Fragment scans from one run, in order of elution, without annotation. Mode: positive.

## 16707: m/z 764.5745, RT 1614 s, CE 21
mass_to_charge: [102.128,764.575,158.964,155.080,697.298,378.228]
RelativeIntensity: [100.0,31.4,11.6,9.5,7.0,6.8]

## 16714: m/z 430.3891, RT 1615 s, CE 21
mass_to_charge: [430.389,158.964,311.294,360.028,64.977,60.081,386.186,98.984,119.856,208.953,428.284,171.077,120.986,408.743,67.920,167.919,74.047,302.669,75.090]
RelativeIntensity: [100.0,83.7,49.4,8.8,8.2,7.4,6.5,6.0,6.0,5.9,5.8,5.6,5.5,5.5,5.4,5.4,5.3,5.2,4.8]

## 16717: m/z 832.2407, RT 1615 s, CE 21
mass_to_charge: [832.241,203.085,355.069,299.062,429.091,281.051,221.084,158.964,400.984,239.095,285.010]
RelativeIntensity: [100.0,37.1,30.4,20.3,13.9,11.4,11.4,9.2,9.1,8.1,6.6]

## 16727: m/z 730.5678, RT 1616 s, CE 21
mass_to_charge: [730.567,184.074,89.060,713.543,149.936,373.095,279.243,133.086,88.005,385.398,115.002,260.211,160.849,265.934,261.002]
RelativeIntensity: [100.0,23.6,23.0,15.7,15.5,15.0,14.5,13.9,13.9,13.7,13.4,13.3,13.0,12.9,12.6]

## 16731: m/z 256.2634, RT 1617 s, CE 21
mass_to_charge: [256.263,256.184,256.046]
RelativeIntensity: [100.0,5.5,0.8]

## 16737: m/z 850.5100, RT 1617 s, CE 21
mass_to_charge: [850.509,443.171,203.086,591.222,555.295,609.237,499.234,600.636,205.899]
RelativeIntensity: [100.0,50.8,50.3,15.7,14.0,13.9,11.6,9.7,9.4]

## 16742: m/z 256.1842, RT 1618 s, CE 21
mass_to_charge: [256.184,194.009,88.076]
RelativeIntensity: [100.0,11.9,9.5]

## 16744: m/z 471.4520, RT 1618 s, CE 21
mass_to_charge: [88.112,280.859,203.951,271.741,89.939,107.134,139.169,116.962,59.923]
RelativeIntensity: [100.0,30.5,30.0,28.9,27.2,26.7,24.0,23.7,22.3]

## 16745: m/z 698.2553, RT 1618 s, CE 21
mass_to_charge: [698.261,295.104,369.123,221.085,239.095,244.169,79.071,94.033,325.152,123.962,638.955]
RelativeIntensity: [100.0,50.3,37.3,33.2,27.0,26.1,22.4,22.3,21.7,21.1,20.6]

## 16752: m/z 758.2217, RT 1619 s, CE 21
mass_to_charge: [758.221,299.062,359.029,281.051,429.089,415.036,355.069,503.108,184.073,221.084,341.019,149.045,239.095,344.978,295.103,80.871,94.002,192.871,606.000,331.412]
RelativeIntensity: [100.0,24.1,16.6,13.5,13.4,12.5,10.0,8.9,8.1,7.3,6.7,6.1,5.4,4.3,4.1,2.6,2.6,2.5,2.3,2.3]

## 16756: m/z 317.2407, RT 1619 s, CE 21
mass_to_charge: [102.128,299.161,229.103,176.140,167.004]
RelativeIntensity: [100.0,17.0,13.7,11.9,11.2]

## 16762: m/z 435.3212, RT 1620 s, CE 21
mass_to_charge: [167.080,324.303,370.711,104.043,418.807]
RelativeIntensity: [100.0,99.2,97.3,89.8,84.9]

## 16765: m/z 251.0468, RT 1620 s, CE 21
mass_to_charge: [251.047,75.035,55.983,122.047,98.984]
RelativeIntensity: [100.0,5.0,4.3,3.9,3.7]

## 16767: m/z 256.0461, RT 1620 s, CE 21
mass_to_charge: [256.263,256.185,256.046]
RelativeIntensity: [100.0,5.4,0.6]

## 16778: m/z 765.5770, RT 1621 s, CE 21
mass_to_charge: [102.128,628.856,158.964,765.581,223.276,199.804,565.197,445.961,578.233,586.911,88.984,128.134,83.992]
RelativeIntensity: [100.0,26.9,22.4,22.1,16.7,16.0,15.5,15.3,14.9,14.7,14.0,13.6,13.1]

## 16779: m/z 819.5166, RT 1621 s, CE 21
mass_to_charge: [617.368,535.707,417.421]
RelativeIntensity: [100.0,75.2,73.7]

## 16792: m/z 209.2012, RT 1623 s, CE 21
mass_to_charge: [209.201,149.023]
RelativeIntensity: [100.0,4.1]

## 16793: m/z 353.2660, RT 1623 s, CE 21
mass_to_charge: [353.266,80.948,158.964,71.060,77.990,110.146,230.872,218.190]
RelativeIntensity: [100.0,7.6,2.8,2.2,2.1,2.0,2.0,2.0]

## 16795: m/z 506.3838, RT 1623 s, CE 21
mass_to_charge: [102.128,233.016,387.675,86.015,320.791]
RelativeIntensity: [100.0,66.9,61.1,58.7,56.7]

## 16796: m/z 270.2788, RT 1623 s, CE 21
mass_to_charge: [270.279,202.066,141.038,170.191]
RelativeIntensity: [100.0,9.0,4.6,4.3]

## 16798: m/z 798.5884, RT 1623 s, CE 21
mass_to_charge: [203.085,651.667,624.771,175.872,533.459,126.983,438.807]
RelativeIntensity: [100.0,23.6,23.0,20.3,19.6,19.4,18.2]

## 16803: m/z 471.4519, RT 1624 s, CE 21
mass_to_charge: [88.112,102.128,267.716,100.004,177.844,294.739,80.948,205.993,312.856,241.177,263.889,137.819,76.029]
RelativeIntensity: [100.0,61.3,53.5,48.4,46.7,45.4,44.4,43.4,43.1,42.2,40.9,40.2,39.2]

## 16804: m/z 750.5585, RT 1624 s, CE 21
mass_to_charge: [88.112,750.560,738.402,391.458]
RelativeIntensity: [100.0,62.6,16.5,14.6]

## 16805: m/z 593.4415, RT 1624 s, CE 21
mass_to_charge: [593.444,133.086,288.117,89.060,205.222,319.351,205.847,172.179]
RelativeIntensity: [100.0,28.1,18.1,17.5,16.0,15.8,15.1,14.8]

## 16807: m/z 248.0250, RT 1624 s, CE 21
mass_to_charge: [248.026,174.973,131.967,53.038,62.916]
RelativeIntensity: [100.0,15.1,4.4,4.1,3.9]

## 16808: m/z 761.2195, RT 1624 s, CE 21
mass_to_charge: [184.073,761.222,299.061,293.285,489.789,302.286,197.013,95.095,405.956,590.893,451.486]
RelativeIntensity: [100.0,67.0,7.4,6.7,6.6,6.5,6.4,5.8,5.7,5.7,5.5]

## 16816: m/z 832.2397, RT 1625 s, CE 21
mass_to_charge: [832.240,355.070,299.063,281.051,221.085,149.045,359.030,497.565,660.805,225.042,593.913,182.078]
RelativeIntensity: [100.0,49.4,13.0,10.4,9.2,7.8,7.1,6.9,6.3,6.2,6.0,5.6]

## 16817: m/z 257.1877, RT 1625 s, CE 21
mass_to_charge: [257.188,88.076]
RelativeIntensity: [100.0,7.9]

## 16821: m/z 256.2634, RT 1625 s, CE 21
mass_to_charge: [256.263,194.009]
RelativeIntensity: [100.0,0.5]

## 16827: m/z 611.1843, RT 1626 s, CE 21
mass_to_charge: [611.183,413.266,356.071,355.070,164.071,243.886]
RelativeIntensity: [100.0,42.0,38.8,26.5,13.5,13.0]

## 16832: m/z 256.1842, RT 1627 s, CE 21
mass_to_charge: [256.184,194.009,88.076]
RelativeIntensity: [100.0,7.5,4.0]

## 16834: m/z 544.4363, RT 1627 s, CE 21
mass_to_charge: [203.085,227.083,158.964,97.033,210.022,86.089,96.078,142.031]
RelativeIntensity: [100.0,24.8,18.9,17.4,16.8,16.6,16.0,15.5]

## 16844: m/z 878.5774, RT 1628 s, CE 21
mass_to_charge: [878.578,527.301,471.239,415.174,581.237,675.353,731.416,619.290,563.229,583.361,749.423,637.300,128.000,126.915,512.944,620.979,509.889,495.128]
RelativeIntensity: [100.0,60.0,46.0,40.3,22.6,22.4,19.4,18.8,16.1,10.3,9.3,7.3,7.2,7.1,6.3,5.8,5.6,5.5]

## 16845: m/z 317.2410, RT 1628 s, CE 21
mass_to_charge: [102.128,203.085,285.297,53.021,159.130,86.926]
RelativeIntensity: [100.0,91.5,20.4,16.5,14.7,14.6]

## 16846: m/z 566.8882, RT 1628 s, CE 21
mass_to_charge: [158.964,284.295,222.127,285.883,304.049,402.451]
RelativeIntensity: [100.0,90.1,33.7,33.5,33.2,32.2]

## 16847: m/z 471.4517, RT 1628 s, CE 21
mass_to_charge: [88.112,102.128,80.948,70.056,162.202,401.971,188.042,392.906,390.954]
RelativeIntensity: [100.0,85.8,68.0,40.6,39.1,36.6,32.6,31.6,31.4]

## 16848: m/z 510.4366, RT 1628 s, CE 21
mass_to_charge: [203.086,510.436,158.964,107.967,64.905,477.567,256.857,200.062,57.975,207.091,100.044]
RelativeIntensity: [100.0,29.7,24.3,22.8,19.3,19.2,19.0,18.8,18.4,16.9,16.7]

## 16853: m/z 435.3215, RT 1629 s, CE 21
mass_to_charge: [121.799,139.200,69.199,190.656,197.185,81.334]
RelativeIntensity: [100.0,99.3,97.6,95.5,95.3,91.0]

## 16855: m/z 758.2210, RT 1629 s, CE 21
mass_to_charge: [758.222,299.062,355.070,415.037,281.051,503.107,429.088,184.073,359.029,341.018,149.045,221.084,239.095,344.976,527.767,158.964,342.846,413.027]
RelativeIntensity: [100.0,26.4,16.0,14.1,13.7,13.6,11.4,10.7,9.8,9.0,8.4,7.9,4.3,4.1,2.9,2.8,2.7,2.6]

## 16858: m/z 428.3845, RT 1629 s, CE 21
mass_to_charge: [359.028,80.913,63.895,316.049,58.931,266.099,69.885]
RelativeIntensity: [100.0,53.4,50.6,46.4,45.5,45.2,43.4]

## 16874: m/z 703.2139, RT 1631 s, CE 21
mass_to_charge: [703.211,184.073,356.068,158.964,355.070,223.064,371.104,290.329,159.029,81.942]
RelativeIntensity: [100.0,90.2,80.0,77.2,70.0,53.2,51.9,44.9,40.8,40.6]

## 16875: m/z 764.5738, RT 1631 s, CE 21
mass_to_charge: [102.128,764.572,202.089,158.964,130.917,362.399,308.081,663.471,94.966]
RelativeIntensity: [100.0,34.9,12.6,9.0,7.7,7.2,6.7,6.5,6.2]

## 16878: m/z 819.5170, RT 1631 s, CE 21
mass_to_charge: [326.692,531.277,390.056,175.963,381.278,459.834,613.815,112.106,161.135,572.426]
RelativeIntensity: [100.0,98.5,98.0,96.5,95.2,93.5,92.9,91.0,90.1,88.2]

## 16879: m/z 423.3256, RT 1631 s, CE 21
mass_to_charge: [423.326,219.211,339.678]
RelativeIntensity: [100.0,3.4,3.2]

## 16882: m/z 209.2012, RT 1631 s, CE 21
mass_to_charge: [209.201,149.023,167.034]
RelativeIntensity: [100.0,6.1,1.0]

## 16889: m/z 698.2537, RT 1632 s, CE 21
mass_to_charge: [698.256,295.103,221.084,158.964,239.096,369.122,149.045,238.851,349.934,78.061,505.059,181.009,451.753,111.134,218.853]
RelativeIntensity: [100.0,43.3,38.5,28.3,26.6,24.9,21.0,17.8,17.7,17.2,17.2,16.9,16.8,16.1,15.7]

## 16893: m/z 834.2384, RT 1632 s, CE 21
mass_to_charge: [834.240,747.491,355.070,357.068,329.213,299.061,358.800,163.050,310.946,281.051]
RelativeIntensity: [100.0,33.4,26.8,12.9,10.4,9.0,8.8,8.6,8.5,8.3]

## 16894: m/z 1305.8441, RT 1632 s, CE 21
mass_to_charge: [650.521,724.219,723.100,624.778,713.657,188.068,481.271,182.106,189.131,178.015]
RelativeIntensity: [100.0,99.4,98.6,97.3,95.4,92.2,87.9,87.8,84.3,82.3]

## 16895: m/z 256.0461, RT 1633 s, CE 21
mass_to_charge: [256.046,194.009]
RelativeIntensity: [100.0,59.5]

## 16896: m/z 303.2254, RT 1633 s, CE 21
mass_to_charge: [102.128,53.047,216.769,155.868]
RelativeIntensity: [100.0,20.6,17.9,17.5]

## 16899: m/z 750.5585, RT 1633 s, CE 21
mass_to_charge: [88.112,750.561,413.267,256.140]
RelativeIntensity: [100.0,80.2,16.8,11.7]

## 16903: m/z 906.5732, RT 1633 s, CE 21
mass_to_charge: [906.573,443.170,609.232,591.221,555.292,499.233,219.175,563.227,355.070,703.349,429.089,415.176,221.085,731.411,114.117,205.123,299.062,121.018,465.344,611.358,649.524,444.176]
RelativeIntensity: [100.0,53.8,28.5,13.9,13.7,10.3,9.3,8.8,7.4,6.0,5.2,4.8,4.1,3.3,3.2,3.1,3.1,3.0,3.0,3.0,2.9,2.9]

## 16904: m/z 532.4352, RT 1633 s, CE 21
mass_to_charge: [142.123,437.325,467.075,414.914,164.811,338.148,90.013,142.927,214.060,153.128,90.884,70.916]
RelativeIntensity: [100.0,41.6,39.0,35.3,34.6,34.2,33.8,31.5,31.4,31.2,30.7,30.4]

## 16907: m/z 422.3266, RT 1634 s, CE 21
mass_to_charge: [149.023,60.081,143.942,59.079,382.470,315.789]
RelativeIntensity: [100.0,98.7,71.1,68.2,67.5,58.4]

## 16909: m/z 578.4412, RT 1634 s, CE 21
mass_to_charge: [107.967,175.083,108.148,213.211]
RelativeIntensity: [100.0,96.9,86.1,81.9]

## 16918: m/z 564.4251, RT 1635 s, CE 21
mass_to_charge: [89.060,247.916,409.371,305.690,102.128]
RelativeIntensity: [100.0,95.9,94.0,93.1,92.0]

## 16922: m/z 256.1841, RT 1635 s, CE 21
mass_to_charge: [256.184,194.009,203.085,88.076]
RelativeIntensity: [100.0,7.5,1.5,1.3]

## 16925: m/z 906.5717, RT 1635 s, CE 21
mass_to_charge: [443.170,444.172,610.235,609.231,592.223,556.304,563.228,564.230,219.175,331.667,218.185,430.088,544.568]
RelativeIntensity: [100.0,74.9,54.8,47.3,33.1,25.9,20.4,19.4,15.5,14.0,13.6,13.6,12.6]

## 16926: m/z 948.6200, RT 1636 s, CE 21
mass_to_charge: [948.620,865.639,534.802,588.707,461.450,853.503]
RelativeIntensity: [100.0,14.1,12.2,12.0,11.1,10.5]

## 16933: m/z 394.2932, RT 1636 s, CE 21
mass_to_charge: [150.027,149.024,151.029,317.946,168.037,92.058,326.163,133.955,63.012,370.349,197.922,377.893]
RelativeIntensity: [100.0,84.0,50.2,45.9,41.7,39.2,38.4,38.2,37.9,37.0,36.7,34.7]

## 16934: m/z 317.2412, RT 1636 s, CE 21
mass_to_charge: [203.085,102.128,285.298,106.875,144.874,157.806]
RelativeIntensity: [100.0,78.0,54.4,22.0,19.8,18.5]

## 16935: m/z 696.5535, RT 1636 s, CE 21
mass_to_charge: [413.267,158.964,425.183,543.118,506.466,570.573,329.997,77.083]
RelativeIntensity: [100.0,45.5,26.8,21.4,20.6,19.7,19.0,18.4]

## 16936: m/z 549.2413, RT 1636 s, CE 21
mass_to_charge: [413.267,292.055,340.285,106.867,92.949,81.043]
RelativeIntensity: [100.0,81.1,79.4,67.6,64.5,60.6]

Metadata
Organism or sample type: Homo sapiens; human cytomegalovirus
Acquired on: Thermo Orbitrap Exploris 240
Study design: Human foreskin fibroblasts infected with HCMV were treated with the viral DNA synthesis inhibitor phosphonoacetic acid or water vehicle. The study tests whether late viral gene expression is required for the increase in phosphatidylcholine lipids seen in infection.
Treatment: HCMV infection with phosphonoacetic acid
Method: positive mode, reversed phase C18
Material: cultured primary fibroblast cells
Time: 72 hours post infection
Dose: 100 ug/mL
Strain: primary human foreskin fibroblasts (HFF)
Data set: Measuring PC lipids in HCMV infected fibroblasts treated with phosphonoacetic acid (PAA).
